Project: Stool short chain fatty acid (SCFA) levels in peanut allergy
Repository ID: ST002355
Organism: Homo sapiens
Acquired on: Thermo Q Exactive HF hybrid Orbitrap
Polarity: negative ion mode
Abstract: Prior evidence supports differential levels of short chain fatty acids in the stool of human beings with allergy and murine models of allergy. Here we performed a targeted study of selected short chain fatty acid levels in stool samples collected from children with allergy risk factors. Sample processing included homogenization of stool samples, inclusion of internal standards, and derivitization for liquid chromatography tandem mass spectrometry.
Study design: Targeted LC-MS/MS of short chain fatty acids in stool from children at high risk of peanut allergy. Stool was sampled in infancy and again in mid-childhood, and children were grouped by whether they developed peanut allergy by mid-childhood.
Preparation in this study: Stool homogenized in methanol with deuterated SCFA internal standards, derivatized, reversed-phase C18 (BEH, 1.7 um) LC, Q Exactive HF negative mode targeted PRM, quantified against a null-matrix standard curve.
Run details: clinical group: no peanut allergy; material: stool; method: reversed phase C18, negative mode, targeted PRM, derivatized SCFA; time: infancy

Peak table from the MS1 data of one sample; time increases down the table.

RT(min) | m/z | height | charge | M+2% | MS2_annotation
8.69 | 387.1062 | 6.3e4 | 1 | - |
8.69 | 373.0904 | 2.0e5 | 1 | - |
8.70 | 257.1031 | 3.2e4 | - | - |
8.71 | 279.0850 | 3.5e4 | 1 | - |
8.71 | 211.0971 | 1.9e5 | 1 | - |
8.72 | 329.1430 | 2.9e4 | 1 | - |
8.74 | 417.1168 | 2.9e4 | 1 | - |
8.75 | 341.1429 | 4.3e4 | 1 | - |
8.81 | 357.1744 | 7.7e4 | 1 | - |
8.83 | 215.0095 | 3.6e4 | - | - |
8.84 | 363.7740 | 2.7e4 | - | - |
8.85 | 267.8730 | 2.8e4 | - | - |
8.85 | 263.8776 | 2.2e5 | 1 | 68 |
8.85 | 165.9782 | 9.4e4 | 1 | 11 |
8.87 | 266.0419 | 5.3e5 | 1 | 1 |
8.87 | 497.0833 | 1.1e5 | 1 | 23 |
8.87 | 461.1066 | 5.6e6 | 1 | 3 |
8.88 | 213.0148 | 2.8e4 | - | - |
8.89 | 357.1380 | 6.5e4 | 1 | 6 |
8.89 | 343.1222 | 2.9e4 | - | - |
8.90 | 327.1273 | 5.3e4 | - | - |
8.93 | 213.0149 | 4.1e4 | - | - |
8.96 | 207.8363 | 3.2e4 | - | - |
8.96 | 418.0662 | 6.4e4 | 1 | 37 |
8.97 | 382.0894 | 3.3e6 | 1 | 2 |
8.97 | 450.0770 | 3.6e5 | 1 | 3 |
8.97 | 445.0852 | 1.7e5 | 1 | 6 |
8.97 | 194.0565 | 1.7e5 | 1 | - |
8.97 | 350.0632 | 1.0e5 | 1 | - |
8.97 | 478.9801 | 7.8e4 | - | - |
8.97 | 480.9778 | 5.9e4 | - | - |
8.97 | 479.9885 | 5.7e4 | - | - |
8.97 | 322.0682 | 5.5e4 | 1 | - |
8.97 | 481.9861 | 4.4e4 | 1 | 21 |
8.97 | 383.0870 | 2.7e4 | - | - |
8.97 | 440.0482 | 4.8e4 | 1 | 33 |
8.98 | 264.0627 | 3.4e4 | - | - |
9.00 | 357.1744 | 7.9e4 | 1 | - |
9.00 | 237.1106 | 3.2e4 | 1 | - |
9.00 | 215.1285 | 1.9e5 | 1 | - |
9.02 | 266.1147 | 4.7e4 | - | - |
9.05 | 213.0149 | 4.1e4 | - | - |
9.06 | 341.1429 | 1.2e5 | 1 | 6 |
9.15 | 245.1604 | 4.4e5 | 1 | - |
9.15 | 308.1564 | 3.8e4 | - | - |
9.15 | 281.1373 | 2.9e4 | - | - |
9.16 | 171.9799 | 1.0e5 | 1 | 28 |
9.16 | 244.1542 | 5.5e4 | - | - |
9.17 | 325.1116 | 4.1e4 | 1 | - |
9.18 | 262.0470 | 4.8e4 | 1 | - |
9.19 | 443.0960 | 7.0e4 | 1 | - |
9.20 | 311.1324 | 8.1e4 | - | - |
9.22 | 236.1038 | 1.4e6 | 1 | 1 |
9.22 | 183.0040 | 1.1e5 | 1 | - |
9.22 | 272.0809 | 9.7e4 | 1 | 30 |
9.22 | 299.0997 | 8.2e4 | 1 | - |
9.24 | 313.1656 | 6.9e4 | 1 | - |
9.25 | 243.1480 | 6.4e4 | - | - |
9.26 | 281.2204 | 3.8e4 | - | - |
9.26 | 307.0507 | 3.5e4 | - | - |
9.27 | 342.0512 | 2.1e5 | - | - |
9.27 | 309.1535 | 4.3e4 | 1 | - |
9.27 | 333.1768 | 2.8e4 | - | - |
9.28 | 344.0490 | 1.6e5 | - | - |
9.28 | 363.0966 | 1.3e5 | - | - |
9.28 | 184.9153 | 1.1e5 | - | - |
9.28 | 492.1450 | 6.9e4 | 1 | - |
9.28 | 380.0545 | 5.3e4 | - | - |
9.28 | 381.1356 | 4.0e4 | - | - |
9.28 | 352.0801 | 3.3e4 | - | - |
9.29 | 245.1602 | 7.9e7 | 1 | - |
9.29 | 281.1372 | 6.8e6 | 1 | 32 |
9.29 | 308.1563 | 1.8e6 | 1 | 3 |
9.29 | 291.1661 | 1.1e6 | 1 | - |
9.29 | 280.1310 | 9.0e5 | - | - |
9.29 | 491.3286 | 8.9e5 | 1 | 2 |
9.29 | 246.1579 | 7.5e5 | 1 | 8 |
9.29 | 313.1481 | 5.5e5 | 1 | - |
9.29 | 282.1280 | 3.1e5 | - | - |
9.29 | 242.1764 | 2.3e5 | 1 | - |
9.29 | 490.3224 | 2.2e5 | - | - |
9.29 | 458.0708 | 2.1e5 | 1 | - |
9.29 | 390.0832 | 1.6e5 | - | - |
9.29 | 343.1374 | 1.6e5 | 1 | - |
9.29 | 359.1537 | 1.5e5 | 1 | - |
9.29 | 279.1246 | 9.4e4 | - | - |
9.29 | 347.0857 | 8.2e4 | - | - |
9.29 | 343.0593 | 7.4e4 | - | - |
9.29 | 335.1924 | 6.9e4 | - | - |
9.29 | 349.0813 | 3.9e4 | - | - |
9.29 | 346.0465 | 3.2e4 | - | - |
9.29 | 372.0226 | 2.9e4 | - | - |
9.29 | 337.0572 | 2.9e4 | - | - |
9.29 | 321.1765 | 2.7e4 | - | - |
9.30 | 244.1543 | 1.0e7 | - | - |
9.30 | 243.1482 | 1.2e6 | - | - |
9.30 | 307.1500 | 2.3e5 | - | - |
9.30 | 290.1598 | 1.4e5 | - | - |
9.30 | 343.1281 | 7.8e4 | - | - |
9.30 | 282.1345 | 5.4e4 | - | - |
9.30 | 345.0570 | 5.1e4 | - | - |
9.30 | 375.2237 | 4.4e4 | - | - |
9.30 | 489.3160 | 4.3e4 | - | - |
9.30 | 457.0646 | 3.7e4 | - | - |
9.30 | 341.0450 | 3.3e4 | - | - |
9.30 | 389.0772 | 2.8e4 | - | - |
9.30 | 342.1312 | 2.7e4 | - | - |
9.30 | 229.1652 | 5.4e4 | - | - |
9.30 | 312.1417 | 5.2e4 | - | - |
9.30 | 370.0254 | 3.7e4 | - | - |
9.30 | 343.0427 | 2.9e4 | - | - |
9.31 | 242.1419 | 1.9e5 | - | - |
9.31 | 306.1436 | 4.1e4 | - | - |
9.31 | 343.0542 | 3.0e4 | - | - |
9.36 | 272.0809 | 7.2e4 | 1 | 35 |
9.36 | 236.1039 | 1.2e6 | 1 | 1 |
9.36 | 299.0998 | 5.8e4 | 1 | - |
9.38 | 225.1493 | 9.4e4 | - | - |
9.39 | 409.0904 | 4.7e4 | 1 | - |
9.44 | 331.0798 | 3.1e5 | 1 | - |
9.44 | 394.0754 | 7.5e4 | 1 | - |
9.44 | 377.0853 | 2.9e4 | 1 | - |
9.44 | 215.8681 | 2.8e4 | - | - |
9.44 | 357.1743 | 1.9e5 | 1 | - |
9.44 | 367.0564 | 5.1e4 | 1 | 31 |
9.45 | 192.9282 | 1.4e5 | - | - |
9.46 | 205.8392 | 2.7e4 | - | - |
9.50 | 371.1535 | 9.2e4 | 1 | - |
9.53 | 184.9152 | 1.1e5 | - | - |
9.53 | 170.9434 | 8.3e4 | - | - |
9.54 | 297.1282 | 8.2e4 | 1 | - |
9.54 | 346.0423 | 3.5e4 | - | - |
9.54 | 355.1585 | 7.0e4 | - | - |
9.54 | 331.0194 | 3.4e4 | - | - |
9.55 | 302.1185 | 1.7e6 | 1 | 1 |
9.55 | 269.0854 | 3.8e5 | 1 | 6 |
9.55 | 336.0136 | 2.4e5 | 1 | 66 |
9.55 | 452.0330 | 2.3e5 | 1 | - |
9.55 | 384.0455 | 2.1e5 | - | - |
9.55 | 357.1742 | 2.0e5 | 1 | 7 |
9.55 | 341.0479 | 9.6e4 | - | - |
9.55 | 337.0906 | 6.0e4 | - | - |
9.55 | 238.1442 | 5.3e4 | - | - |
9.55 | 339.0192 | 4.8e4 | - | - |
9.55 | 340.0088 | 4.3e4 | - | - |
9.55 | 337.0730 | 4.0e4 | - | - |
9.55 | 343.0436 | 3.8e4 | - | - |
9.55 | 303.1160 | 3.0e4 | - | - |
9.55 | 239.1225 | 8.5e7 | 1 | - |
9.55 | 275.0997 | 7.1e6 | 1 | 30 |
9.55 | 479.2531 | 1.2e6 | 1 | 3 |
9.55 | 285.1283 | 1.1e6 | 1 | - |
9.55 | 240.1200 | 8.0e5 | 1 | 11 |
9.55 | 307.1103 | 4.7e5 | 1 | - |
9.55 | 357.0588 | 1.4e5 | - | - |
9.55 | 337.0999 | 1.2e5 | 1 | - |
9.55 | 353.1158 | 1.2e5 | 1 | - |
9.55 | 329.1547 | 7.3e4 | - | - |
9.55 | 375.0980 | 3.3e4 | - | - |
9.56 | 198.9357 | 1.2e5 | - | - |
9.56 | 337.0216 | 1.0e5 | - | - |
9.56 | 276.0967 | 9.2e4 | - | - |
9.56 | 374.0167 | 5.4e4 | - | - |
9.56 | 353.1034 | 3.1e4 | - | - |
9.56 | 278.0935 | 2.9e4 | - | - |
9.57 | 238.1168 | 3.8e5 | - | - |
9.57 | 369.1859 | 3.8e4 | - | - |
9.57 | 223.1277 | 5.3e4 | - | - |
9.57 | 363.9880 | 5.1e4 | - | - |
9.57 | 274.0934 | 3.7e4 | - | - |
9.57 | 385.0487 | 3.1e4 | - | - |
9.58 | 236.1042 | 2.2e5 | 1 | - |
9.60 | 329.2335 | 2.7e4 | - | - |
9.61 | 311.1324 | 1.4e5 | 1 | - |
9.61 | 256.0726 | 7.5e4 | 1 | - |
9.66 | 241.1443 | 5.5e4 | - | - |
9.66 | 341.1429 | 4.3e4 | - | - |
9.67 | 170.9434 | 7.5e4 | - | - |
9.67 | 250.9267 | 5.4e4 | - | - |
9.67 | 252.9238 | 4.2e4 | - | - |
9.71 | 437.2758 | 4.3e4 | 1 | - |
9.73 | 309.0995 | 2.0e5 | 1 | - |
9.73 | 440.1327 | 4.2e4 | 1 | - |
9.79 | 192.0408 | 4.2e4 | - | - |
9.80 | 343.1585 | 6.8e4 | 1 | - |
9.82 | 222.0517 | 6.4e4 | 1 | - |
9.84 | 308.0526 | 7.8e4 | 1 | - |
9.84 | 383.0748 | 3.0e4 | 1 | - |
9.84 | 453.2861 | 2.9e4 | 1 | - |
9.86 | 171.9799 | 1.9e5 | 1 | 33 |
9.86 | 350.0631 | 2.9e4 | 1 | - |
9.87 | 248.0312 | 3.1e4 | - | - |
9.91 | 270.0885 | 1.4e6 | 1 | 1 |
9.91 | 333.0842 | 1.3e5 | 1 | - |
9.91 | 306.0652 | 1.1e5 | 1 | 30 |
9.91 | 338.0761 | 3.2e4 | 1 | - |
9.91 | 368.9769 | 2.6e4 | - | - |
9.92 | 327.1636 | 2.3e5 | 1 | 5 |
9.92 | 366.9791 | 3.6e4 | - | - |
9.93 | 215.0094 | 3.3e4 | - | - |
9.94 | 371.1535 | 9.1e4 | 1 | - |
9.98 | 341.1430 | 3.9e4 | 1 | - |
10.01 | 251.1264 | 2.9e4 | - | - |
10.02 | 229.1443 | 1.7e5 | 1 | - |
10.02 | 329.1759 | 3.5e4 | 1 | - |
10.05 | 188.9509 | 3.4e4 | - | - |
10.10 | 210.0958 | 2.9e4 | - | - |
10.13 | 443.0959 | 4.4e4 | 1 | - |
10.13 | 200.0226 | 1.9e5 | 1 | 39 |
10.13 | 305.1184 | 4.9e4 | 1 | - |
10.13 | 351.1239 | 3.5e4 | 1 | - |
10.14 | 210.0515 | 1.4e5 | 1 | - |
10.14 | 299.1600 | 2.8e4 | - | - |
10.14 | 164.0456 | 1.5e6 | 1 | 1 |
10.15 | 355.1586 | 1.5e5 | 1 | 7 |
10.16 | 264.0561 | 3.6e4 | - | - |
10.17 | 379.0798 | 7.1e4 | 1 | - |
10.19 | 451.2705 | 2.9e4 | 1 | - |
10.20 | 325.1659 | 1.2e5 | 1 | - |
10.23 | 215.0094 | 3.0e4 | - | - |
10.23 | 299.1600 | 3.2e4 | - | - |
10.26 | 206.0567 | 8.0e4 | 1 | - |
10.27 | 325.1117 | 2.7e4 | 1 | - |
10.30 | 381.1356 | 3.4e4 | 1 | - |
10.30 | 313.1481 | 3.2e5 | 1 | 5 |
10.31 | 216.9654 | 1.6e6 | 1 | 32 |
10.33 | 305.0820 | 2.7e4 | - | - |
10.37 | 465.1508 | 5.0e4 | 1 | - |
10.37 | 329.1759 | 3.9e5 | 1 | 2 | C20H25O4-
10.37 | 397.1634 | 1.8e5 | 1 | 3 |
10.37 | 357.1380 | 5.4e4 | 1 | - |
10.38 | 375.1815 | 1.8e5 | 1 | - |
10.41 | 265.1480 | 2.9e5 | 1 | - |
10.41 | 170.9434 | 6.5e4 | - | - |
10.45 | 333.1355 | 2.7e4 | - | - |
10.48 | 297.1530 | 3.2e6 | 1 | 1 | C16H25O3S-
10.48 | 433.1280 | 7.0e4 | - | - |
10.48 | 366.1439 | 5.7e4 | - | - |
10.48 | 355.1118 | 4.6e4 | - | - |
10.48 | 243.1600 | 3.4e4 | 1 | - |
10.49 | 300.1520 | 2.7e4 | - | - |
10.49 | 365.1405 | 3.2e5 | - | - |
10.49 | 427.1110 | 3.0e4 | - | - |
10.51 | 299.1599 | 3.6e4 | - | - |
10.52 | 471.2423 | 1.1e5 | 1 | - |
10.54 | 299.1487 | 1.5e5 | - | - |
10.54 | 299.1598 | 3.8e4 | - | - |
10.57 | 325.1480 | 2.4e5 | 1 | 5 |
10.57 | 355.1950 | 7.8e4 | 1 | - |
10.57 | 369.1378 | 3.3e4 | 1 | - |
10.59 | 299.1599 | 3.1e4 | - | - |
10.61 | 313.1480 | 1.4e6 | 1 | 5 |
10.61 | 381.1355 | 1.6e5 | 1 | 5 |
10.61 | 299.1599 | 2.9e4 | - | - |
10.61 | 449.1230 | 2.8e4 | 1 | - |
10.65 | 250.1196 | 2.9e5 | 1 | - |
10.65 | 227.1286 | 4.2e4 | 1 | - |
10.65 | 351.1239 | 3.3e4 | 1 | - |
10.65 | 313.1157 | 3.1e4 | - | - |
10.68 | 283.1010 | 4.9e5 | 1 | 5 |
10.68 | 351.0885 | 4.5e4 | 1 | - |
10.68 | 495.3178 | 2.7e4 | - | - |
10.70 | 359.1502 | 7.0e4 | 1 | - |
10.70 | 314.1477 | 5.4e4 | - | - |
10.71 | 309.1709 | 7.6e4 | 1 | - |
10.72 | 311.1324 | 5.5e4 | - | - |
10.75 | 208.0723 | 3.5e4 | - | - |
10.76 | 397.1001 | 3.0e4 | 1 | - |
10.77 | 211.0971 | 4.4e4 | 1 | - |
10.80 | 250.1196 | 1.7e5 | 1 | - |
10.83 | 216.9654 | 1.2e5 | 1 | 33 |
10.83 | 199.0759 | 5.8e4 | 1 | - |
10.84 | 357.1743 | 6.8e4 | 1 | - |
10.85 | 409.1668 | 3.0e4 | - | - |
10.86 | 483.3330 | 2.8e4 | 1 | - |
10.89 | 236.0674 | 7.4e4 | 1 | - |
10.90 | 193.0864 | 7.4e4 | 1 | - |
10.91 | 187.1332 | 2.8e4 | - | - |
10.96 | 345.1709 | 9.7e4 | 1 | - |
10.96 | 391.1766 | 6.2e4 | 1 | - |
10.96 | 413.1585 | 2.8e4 | 1 | - |
10.96 | 265.1423 | 3.6e4 | 1 | - |
10.97 | 243.1601 | 1.8e5 | 1 | - |
10.97 | 170.9435 | 6.0e4 | - | - |
